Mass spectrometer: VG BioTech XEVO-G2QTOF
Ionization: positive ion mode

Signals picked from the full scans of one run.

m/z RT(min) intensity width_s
382.082 0.95 4.6e2 2
69.034 0.95 4.5e2 3
397.061 0.95 3.9e2 1
690.084 0.95 3.7e2 0
394.081 0.95 3.6e2 1
133.055 0.95 3.5e2 1
250.012 0.95 3.3e2 1
633.092 0.95 3.2e2 1
408.109 0.96 5.5e2 1
344.117 0.96 5.3e2 1
652.235 0.96 4.2e2 2
91.039 0.96 3.2e2 2
634.113 0.96 4.7e2 1
265.109 0.96 4.0e2 1
134.049 0.96 3.2e2 2
553.114 0.96 8.3e2 1
473.156 0.96 6.6e2 1
109.028 0.96 4.7e2 2
442.104 0.96 3.7e2 2
119.033 0.96 3.2e2 1
175.106 0.96 8.0e2 1
214.056 0.96 7.1e2 1
620.247 0.96 3.5e2 2
636.155 0.96 3.3e2 1
603.151 0.96 6.1e2 2
174.041 0.96 5.8e2 3
276.003 0.96 5.3e2 2
289.090 0.96 4.6e2 1
328.125 0.96 3.7e2 1
129.057 0.97 7.5e2 1
397.057 0.97 6.2e2 1
325.079 0.97 6.2e2 4
569.145 0.97 5.7e2 1
482.103 0.97 3.6e2 1
603.162 0.97 3.5e2 1
255.103 0.97 6.3e2 1
162.075 0.97 5.6e2 1
505.181 0.97 3.9e2 1
554.124 0.97 3.8e2 1
585.108 0.97 6.1e2 2
109.030 0.97 4.3e2 1
361.105 0.97 4.3e2 2
157.015 0.97 4.1e2 2
265.113 0.97 4.0e2 0
603.140 0.97 3.7e2 1
238.036 0.97 3.6e2 0
397.042 0.97 3.2e2 1
199.049 0.97 3.1e2 1
478.015 0.97 3.1e2 1
476.002 0.97 6.4e2 1
482.109 0.97 4.6e2 3
554.166 0.97 4.0e2 1
144.065 0.97 4.0e2 2
99.044 0.97 3.2e2 2
213.062 0.97 9.0e2 2
129.058 0.97 5.5e2 0
129.038 0.97 5.0e2 3
664.113 0.97 4.9e2 1
136.062 0.97 4.7e2 2
490.179 0.97 4.5e2 1
795.147 0.97 3.5e2 2
382.074 0.97 3.4e2 2
183.033 0.97 3.3e2 1
243.025 0.97 3.2e2 1
150.076 0.97 3.1e2 2
543.124 0.98 8.9e2 1
98.060 0.98 5.5e2 1
333.142 0.98 3.4e2 1
348.069 0.98 9.1e2 3
130.032 0.98 7.4e2 4
536.035 0.98 4.8e2 3
256.078 0.98 4.5e2 1
293.059 0.98 4.2e2 1
383.082 0.98 3.9e2 4
397.051 0.98 6.0e2 1
312.127 0.98 5.4e2 1
250.015 0.98 5.0e2 3
327.115 0.98 3.8e2 1
294.040 0.98 3.7e2 1
543.138 0.98 7.5e2 2
536.042 0.98 4.3e2 1
633.119 0.98 4.1e2 1
327.127 0.98 5.2e2 1
129.052 0.98 3.7e2 1
241.151 0.98 3.7e2 1
555.150 0.98 3.5e2 1
225.017 0.99 5.7e2 3
87.027 0.99 6.4e2 1
495.015 0.99 5.9e2 2
174.078 0.99 4.9e2 2
157.012 0.99 4.8e2 1
455.114 0.99 4.3e2 1
147.068 0.99 3.2e2 1
398.050 0.99 7.9e2 2
276.000 0.99 4.6e2 2
633.108 0.99 4.0e2 1
143.033 0.99 3.2e2 1
309.090 0.99 9.4e2 1
441.106 0.99 6.0e2 1
178.043 0.99 4.5e2 3
